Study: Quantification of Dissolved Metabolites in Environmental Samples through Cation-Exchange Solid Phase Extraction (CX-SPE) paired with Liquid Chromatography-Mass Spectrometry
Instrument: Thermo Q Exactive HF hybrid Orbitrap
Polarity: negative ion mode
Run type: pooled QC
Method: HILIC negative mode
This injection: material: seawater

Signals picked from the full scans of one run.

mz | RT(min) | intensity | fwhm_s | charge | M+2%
149.024 | 2.21 | 2.4e5 | 7 | - | -
217.108 | 2.21 | 5.2e4 | 8 | - | -
61.004 | 2.21 | 4.2e4 | 9 | - | -
217.072 | 2.21 | 3.9e4 | 9 | - | -
185.082 | 2.23 | 2.5e5 | 7 | - | -
74.990 | 2.23 | 1.9e5 | 5 | - | -
224.014 | 2.23 | 1.5e5 | 11 | - | -
149.076 | 2.23 | 9.7e4 | 5 | - | -
93.018 | 2.23 | 6.2e4 | 8 | - | -
241.072 | 2.23 | 5.3e4 | 29 | - | -
180.103 | 2.23 | 5.3e4 | 7 | - | -
151.051 | 2.23 | 5.0e4 | 19 | - | -
172.098 | 2.23 | 4.6e4 | 4 | - | -
198.954 | 2.23 | 4.2e4 | 8 | - | -
78.918 | 2.23 | 3.6e4 | 29 | - | -
153.981 | 2.24 | 3.2e5 | 9 | - | -
126.904 | 2.24 | 2.9e5 | 7 | - | -
256.029 | 2.24 | 2.4e5 | 5 | - | -
166.081 | 2.24 | 2.1e5 | 4 | - | -
139.092 | 2.24 | 1.4e5 | 4 | - | -
201.113 | 2.24 | 1.2e5 | 6 | - | -
231.088 | 2.24 | 1.2e5 | 5 | - | -
164.071 | 2.24 | 1.1e5 | 4 | - | -
127.039 | 2.24 | 1.1e5 | 5 | - | -
115.039 | 2.24 | 1.0e5 | 18 | - | -
215.093 | 2.24 | 1.0e5 | 8 | - | -
125.060 | 2.24 | 9.5e4 | 6 | - | -
150.055 | 2.24 | 9.2e4 | 5 | - | -
243.034 | 2.24 | 9.0e4 | 4 | - | -
224.093 | 2.24 | 8.7e4 | 11 | - | -
229.051 | 2.24 | 7.9e4 | 5 | - | -
220.062 | 2.24 | 7.8e4 | 6 | - | -
127.076 | 2.24 | 7.7e4 | 11 | - | -
178.050 | 2.24 | 7.5e4 | 6 | - | -
113.060 | 2.24 | 7.4e4 | 8 | - | -
153.055 | 2.24 | 6.8e4 | 6 | - | -
113.023 | 2.24 | 6.7e4 | 7 | - | -
245.103 | 2.24 | 6.4e4 | 4 | - | -
235.109 | 2.24 | 6.3e4 | 6 | - | -
211.098 | 2.24 | 6.2e4 | 8 | - | -
201.124 | 2.24 | 6.2e4 | 5 | - | -
141.055 | 2.24 | 6.2e4 | 8 | - | -
181.051 | 2.24 | 5.9e4 | 12 | - | -
83.049 | 2.24 | 5.9e4 | 5 | - | -
175.098 | 2.24 | 5.3e4 | 10 | - | -
240.089 | 2.24 | 5.2e4 | 14 | - | -
229.072 | 2.24 | 4.6e4 | 16 | - | -
211.062 | 2.24 | 4.6e4 | 10 | - | -
251.105 | 2.24 | 4.3e4 | 17 | - | -
255.088 | 2.24 | 4.3e4 | 6 | - | -
205.025 | 2.24 | 4.2e4 | 7 | - | -
208.043 | 2.24 | 3.9e4 | 21 | - | -
241.109 | 2.24 | 3.9e4 | 6 | - | -
116.071 | 2.24 | 3.9e4 | 11 | - | -
254.104 | 2.24 | 3.8e4 | 16 | - | -
208.062 | 2.24 | 3.6e4 | 11 | - | -
160.076 | 2.24 | 3.6e4 | 9 | - | -
187.097 | 2.26 | 1.9e5 | 5 | - | -
170.082 | 2.26 | 1.5e5 | 6 | - | -
185.045 | 2.26 | 1.3e5 | 7 | - | -
123.044 | 2.26 | 9.9e4 | 5 | - | -
172.040 | 2.26 | 9.5e4 | 4 | - | -
243.088 | 2.26 | 9.3e4 | 5 | - | -
199.062 | 2.26 | 9.1e4 | 8 | - | -
192.066 | 2.26 | 9.0e4 | 4 | - | -
97.065 | 2.26 | 7.6e4 | 5 | - | -
329.093 | 2.26 | 6.6e4 | 4 | - | -
235.026 | 2.26 | 6.6e4 | 4 | - | -
196.055 | 2.26 | 6.5e4 | 5 | - | -
111.044 | 2.26 | 6.4e4 | 7 | - | -
99.044 | 2.26 | 6.3e4 | 7 | - | -
225.077 | 2.26 | 6.2e4 | 36 | - | -
254.013 | 2.26 | 5.5e4 | 6 | - | -
311.114 | 2.26 | 4.9e4 | 15 | - | -
213.016 | 2.26 | 4.9e4 | 18 | - | -
181.062 | 2.26 | 4.9e4 | 8 | - | -
351.146 | 2.26 | 4.5e4 | 15 | - | -
215.057 | 2.26 | 4.1e4 | 12 | - | -
257.104 | 2.26 | 3.6e4 | 8 | - | -
117.055 | 2.27 | 2.2e5 | 7 | - | -
167.053 | 2.27 | 1.3e5 | 14 | - | -
243.161 | 2.27 | 1.2e5 | 4 | - | -
140.071 | 2.27 | 1.0e5 | 46 | - | -
312.172 | 2.27 | 6.6e4 | 28 | - | -
188.035 | 2.27 | 5.6e4 | 11 | - | -
227.058 | 2.27 | 5.0e4 | 38 | - | -
257.940 | 2.27 | 4.0e4 | 14 | - | -
102.055 | 2.29 | 1.0e5 | 73 | - | -
76.987 | 2.29 | 8.1e4 | 14 | - | -
420.171 | 2.29 | 5.8e4 | 25 | - | -
88.987 | 2.29 | 5.7e4 | 7 | - | -
79.956 | 2.31 | 2.4e5 | 22 | - | -
186.113 | 2.31 | 2.3e5 | 6 | - | -
98.024 | 2.31 | 2.0e5 | 164 | - | -
179.057 | 2.31 | 9.2e4 | 6 | - | -
88.003 | 2.31 | 5.1e4 | 11 | - | -
123.019 | 2.31 | 4.9e4 | 23 | - | -
165.019 | 2.31 | 4.7e4 | 35 | - | -
87.019 | 2.31 | 4.5e4 | 38 | - | -
117.091 | 2.31 | 3.8e4 | 56 | - | -
143.034 | 2.32 | 1.1e5 | 31 | - | -
212.016 | 2.32 | 5.2e4 | 4 | - | -
178.062 | 2.32 | 3.7e4 | 4 | - | -
96.969 | 2.34 | 5.2e4 | 64 | - | -
178.054 | 2.34 | 4.7e4 | 14 | - | -
91.039 | 2.34 | 4.0e4 | 71 | - | -
134.046 | 2.35 | 2.4e5 | 23 | - | -
212.133 | 2.35 | 5.5e4 | 36 | - | -
227.129 | 2.35 | 4.5e4 | 8 | - | -
503.208 | 2.35 | 4.2e4 | 24 | - | -
310.131 | 2.35 | 4.1e4 | 36 | - | -
632.257 | 2.35 | 3.6e4 | 9 | - | -
144.066 | 2.37 | 3.0e5 | 8 | - | -
133.991 | 2.37 | 6.3e4 | 8 | - | -
155.946 | 2.37 | 4.4e4 | 34 | - | -
471.944 | 2.37 | 4.2e4 | 25 | - | -
247.061 | 2.37 | 3.6e4 | 12 | - | -
212.017 | 2.38 | 4.9e4 | 10 | - | -
147.019 | 2.38 | 4.5e4 | 193 | - | -
151.007 | 2.40 | 7.4e4 | 18 | - | -
167.053 | 2.42 | 1.3e5 | 24 | - | -
170.101 | 2.42 | 6.0e4 | 20 | - | -
227.543 | 2.42 | 4.6e4 | 17 | - | -
129.030 | 2.42 | 4.1e4 | 62 | - | -
238.072 | 2.43 | 1.8e5 | 9 | - | -
164.035 | 2.43 | 7.5e4 | 27 | - | -
170.061 | 2.43 | 5.3e4 | 14 | - | -
183.004 | 2.43 | 3.9e4 | 33 | - | -
166.093 | 2.45 | 3.9e4 | 37 | - | -
210.932 | 2.46 | 8.3e4 | 31 | - | -
114.935 | 2.48 | 2.2e5 | 13 | - | -
156.996 | 2.48 | 1.9e5 | 19 | - | -
208.935 | 2.48 | 1.6e5 | 36 | - | -
212.020 | 2.48 | 5.2e4 | 10 | - | -
139.975 | 2.48 | 3.7e4 | 17 | - | -
196.065 | 2.49 | 1.1e5 | 100 | - | -
146.965 | 2.49 | 8.3e4 | 31 | - | -
184.109 | 2.49 | 7.1e4 | 56 | - | -
228.932 | 2.49 | 3.6e4 | 27 | - | -
312.012 | 2.51 | 6.9e4 | 81 | - | -
167.997 | 2.53 | 2.7e5 | 22 | - | -
123.011 | 2.54 | 9.7e4 | 5 | - | -
61.027 | 2.57 | 6.4e4 | 19 | - | -
119.016 | 2.59 | 5.4e4 | 23 | - | -
122.035 | 2.60 | 3.2e5 | 4 | - | -
66.009 | 2.60 | 3.1e5 | 4 | - | -
150.067 | 2.60 | 3.1e5 | 5 | - | -
147.067 | 2.60 | 3.1e5 | 5 | - | -
107.024 | 2.60 | 3.0e5 | 5 | - | -
95.024 | 2.60 | 2.7e5 | 9 | - | -
138.067 | 2.60 | 2.4e5 | 5 | - | -
177.078 | 2.60 | 2.3e5 | 5 | - | -
93.008 | 2.60 | 2.3e5 | 5 | - | -
108.056 | 2.60 | 2.1e5 | 5 | - | -
90.009 | 2.60 | 2.1e5 | 5 | - | -
144.056 | 2.60 | 2.0e5 | 5 | - | -
173.083 | 2.60 | 1.9e5 | 5 | - | -
108.019 | 2.60 | 1.8e5 | 5 | - | -
162.067 | 2.60 | 1.8e5 | 5 | - | -
116.024 | 2.60 | 1.7e5 | 5 | - | -
123.067 | 2.60 | 1.7e5 | 9 | - | -
149.046 | 2.60 | 1.6e5 | 5 | - | -
123.011 | 2.60 | 1.6e5 | 4 | - | -
198.078 | 2.60 | 1.6e5 | 5 | - | -
134.072 | 2.60 | 1.4e5 | 6 | - | -
190.073 | 2.60 | 1.3e5 | 5 | - | -
216.089 | 2.60 | 1.3e5 | 5 | - | -
202.073 | 2.60 | 1.2e5 | 5 | - | -
160.051 | 2.60 | 1.2e5 | 8 | - | -
119.061 | 2.60 | 1.2e5 | 8 | - | -
148.062 | 2.60 | 1.1e5 | 8 | - | -
79.029 | 2.60 | 9.5e4 | 5 | - | -
104.024 | 2.60 | 9.4e4 | 5 | - | -
164.082 | 2.60 | 9.1e4 | 5 | - | -
160.062 | 2.60 | 8.2e4 | 5 | - | -
76.987 | 2.60 | 8.1e4 | 12 | - | -
158.072 | 2.60 | 7.6e4 | 5 | - | -
135.031 | 2.60 | 7.1e4 | 7 | - | -
94.004 | 2.60 | 7.0e4 | 9 | - | -
174.067 | 2.60 | 6.9e4 | 8 | - | -
151.062 | 2.60 | 6.7e4 | 9 | - | -
76.003 | 2.60 | 6.6e4 | 14 | - | -
140.046 | 2.60 | 6.4e4 | 18 | - | -
199.074 | 2.60 | 6.3e4 | 12 | - | -
137.046 | 2.60 | 6.3e4 | 9 | - | -
176.083 | 2.60 | 6.1e4 | 9 | - | -
188.094 | 2.60 | 6.1e4 | 9 | - | -
201.089 | 2.60 | 5.7e4 | 16 | - | -
191.057 | 2.60 | 5.6e4 | 6 | - | -
230.105 | 2.60 | 5.4e4 | 16 | - | -
149.083 | 2.60 | 5.4e4 | 13 | - | -
134.059 | 2.60 | 5.3e4 | 31 | - | -
155.036 | 2.60 | 4.7e4 | 13 | - | -
159.030 | 2.60 | 4.3e4 | 10 | - | -
243.100 | 2.60 | 4.3e4 | 20 | - | -
229.085 | 2.60 | 4.0e4 | 26 | - | -
193.073 | 2.60 | 3.9e4 | 29 | - | -
115.050 | 2.60 | 3.8e4 | 29 | - | -
242.105 | 2.60 | 3.8e4 | 22 | - | -
170.046 | 2.60 | 3.7e4 | 9 | - | -
